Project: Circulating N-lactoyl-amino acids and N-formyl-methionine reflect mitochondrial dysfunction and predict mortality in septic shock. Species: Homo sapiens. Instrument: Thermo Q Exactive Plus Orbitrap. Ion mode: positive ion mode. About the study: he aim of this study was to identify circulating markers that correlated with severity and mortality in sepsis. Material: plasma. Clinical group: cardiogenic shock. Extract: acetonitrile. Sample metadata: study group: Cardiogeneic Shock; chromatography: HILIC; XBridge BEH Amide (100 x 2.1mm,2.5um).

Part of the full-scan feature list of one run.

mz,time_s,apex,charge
316.248,142,2.4e6,1
175.048,142,1.4e6,1
160.097,146,4.1e6,1
314.232,152,3.8e6,1
121.072,157,2.4e6,1
172.040,158,2.2e6,1
146.081,168,1.1e6,1
310.201,170,5.6e6,1
128.082,170,1.5e6,1
291.236,171,1.1e7,1
288.217,171,2.3e6,1
105.034,173,3.0e6,-
171.149,177,2.9e6,1
305.085,181,1.5e6,1
583.254,182,1.2e6,1
151.061,182,1.2e6,1
159.028,187,3.6e6,1
224.029,187,1.4e6,1
305.197,187,1.0e6,1
105.034,188,3.4e6,1
180.065,188,3.2e6,-
137.046,190,1.4e7,1
118.065,190,1.0e6,1
247.144,191,4.2e7,1
286.201,191,1.7e7,1
188.070,191,5.8e6,1
250.104,191,3.5e6,1
113.034,191,1.5e6,-
360.202,192,1.3e6,1
114.106,193,1.1e6,-
172.119,193,1.0e6,-
114.069,194,6.9e6,-
136.048,194,6.2e6,1
114.061,194,5.8e6,-
284.185,194,4.3e6,1
249.107,194,2.8e6,1
114.061,194,2.1e6,-
114.026,195,2.0e6,-
114.073,195,1.5e6,1
114.066,198,1.1e9,1
227.125,198,1.5e8,1
115.069,198,5.2e7,1
115.063,198,1.3e7,1
228.122,198,3.4e6,1
166.072,202,2.9e6,1
114.107,202,1.1e6,-
247.092,206,3.4e6,1
115.050,206,2.9e6,1
260.185,206,1.8e6,1
100.112,208,1.5e6,1
116.107,210,2.7e6,1
271.092,210,2.4e6,1
181.053,213,5.9e6,1
338.050,217,2.7e6,-
340.047,217,2.1e6,-
336.053,217,1.3e6,-
243.134,218,3.6e6,1
84.044,218,1.8e6,1
130.050,220,1.8e7,1
713.066,220,3.4e6,1
129.066,220,2.4e6,1
147.076,220,1.9e6,1
136.076,220,1.6e6,1
265.118,221,1.4e8,1
248.092,221,4.2e6,1
91.054,221,3.9e6,1
711.069,221,2.9e6,1
247.108,221,2.5e6,1
717.060,221,1.7e6,1
709.072,221,1.5e6,1
446.053,221,1.4e6,-
444.056,221,1.3e6,-
332.243,221,1.2e6,1
313.085,222,4.5e6,1
280.154,222,2.7e6,1
100.051,222,1.3e6,1
169.061,223,6.1e6,1
304.212,223,2.6e6,1
240.102,223,1.8e6,1
130.061,225,4.9e6,1
121.028,227,7.9e6,1
196.060,227,2.7e6,1
255.226,228,2.9e7,1
364.196,228,1.0e6,1
146.027,230,3.8e6,1
162.055,230,1.0e6,-
631.803,232,6.7e6,1
266.139,232,2.4e6,1
672.829,232,2.2e6,1
384.180,233,5.1e7,1
406.162,233,8.2e6,1
442.233,233,7.3e6,1
246.170,233,6.7e6,1
266.154,233,2.1e6,1
148.097,233,1.8e6,1
422.136,233,1.7e6,1
789.335,233,1.1e6,1
137.046,233,1.0e6,1
388.114,235,3.3e6,1
146.060,243,2.6e6,1
159.092,244,3.7e6,1
118.065,244,1.7e6,1
205.097,245,1.1e8,1
188.070,245,8.3e7,1
227.079,245,1.3e7,1
175.071,245,1.2e7,1
243.053,245,6.7e6,1
118.123,245,4.1e6,1
249.061,245,2.8e6,1
409.186,245,2.1e6,1
144.081,245,1.6e6,1
132.081,245,1.4e6,1
130.065,245,1.0e6,1
118.065,246,3.9e6,1
166.086,247,2.8e8,1
120.081,247,1.4e8,1
121.084,247,1.3e7,1
103.054,247,1.1e7,1
593.333,247,4.3e6,1
149.060,247,2.9e6,1
131.049,247,2.6e6,1
107.049,247,1.7e6,1
167.083,247,1.1e6,-
190.086,247,1.0e6,1
209.092,248,2.0e7,1
231.074,248,6.5e6,1
192.065,248,4.9e6,1
192.105,248,1.9e6,1
136.076,248,1.4e6,1
175.079,248,1.3e6,1
253.056,248,1.0e6,-
235.173,250,2.8e7,1
281.113,250,1.3e6,1
210.050,250,1.1e6,1
232.154,251,1.9e7,1
591.317,251,8.2e6,1
86.096,251,4.6e6,-
173.092,251,2.4e6,1
114.066,251,2.3e6,-
94.065,251,2.0e6,-
246.108,252,3.1e6,-
86.096,253,3.2e7,1
132.102,256,1.9e8,1
133.105,256,1.3e7,1
87.100,256,3.3e6,1
86.096,258,4.8e7,1
115.087,258,1.5e6,1
267.059,259,7.3e6,1
202.118,260,7.7e6,1
142.086,262,3.2e6,1
276.180,262,2.0e6,1
242.100,262,1.8e6,1
220.118,262,1.5e6,1
246.108,264,6.8e6,1
86.096,266,4.8e7,1
133.105,266,6.0e6,-
87.100,266,2.8e6,-
337.175,266,1.1e6,1
130.086,268,1.4e7,1
84.081,268,2.5e6,1
86.060,271,5.6e6,1
146.081,271,2.6e6,1
139.050,271,1.0e6,-
244.079,273,5.7e6,1
104.107,273,4.5e6,-
168.063,273,1.7e6,1
142.086,273,1.5e6,1
114.055,273,1.0e6,1
150.058,274,4.1e7,1
218.139,274,3.2e7,1
221.157,274,2.4e7,1
133.032,274,1.3e7,1
104.053,274,4.9e6,1
158.118,274,3.0e6,1
246.095,275,1.2e6,-
144.102,280,6.3e8,1
118.086,280,3.3e8,1
287.196,280,9.8e7,1
261.181,280,5.9e7,1
145.105,280,4.7e7,1
247.201,280,2.2e7,1
119.090,280,1.8e7,1
235.165,280,1.2e7,1
166.084,280,1.1e7,1
140.068,280,9.2e6,1
283.163,280,5.8e6,1
221.186,280,4.9e6,1
309.178,280,4.4e6,1
257.147,280,4.4e6,1
104.107,281,8.2e7,-
130.086,281,2.4e7,1
84.081,281,2.6e6,1
156.042,281,1.1e6,-
202.155,283,8.6e6,1
156.077,283,2.1e6,1
176.139,283,2.0e6,1
411.049,283,1.6e6,1
643.379,284,4.6e6,1
648.335,284,3.2e6,1
380.095,286,6.3e6,1
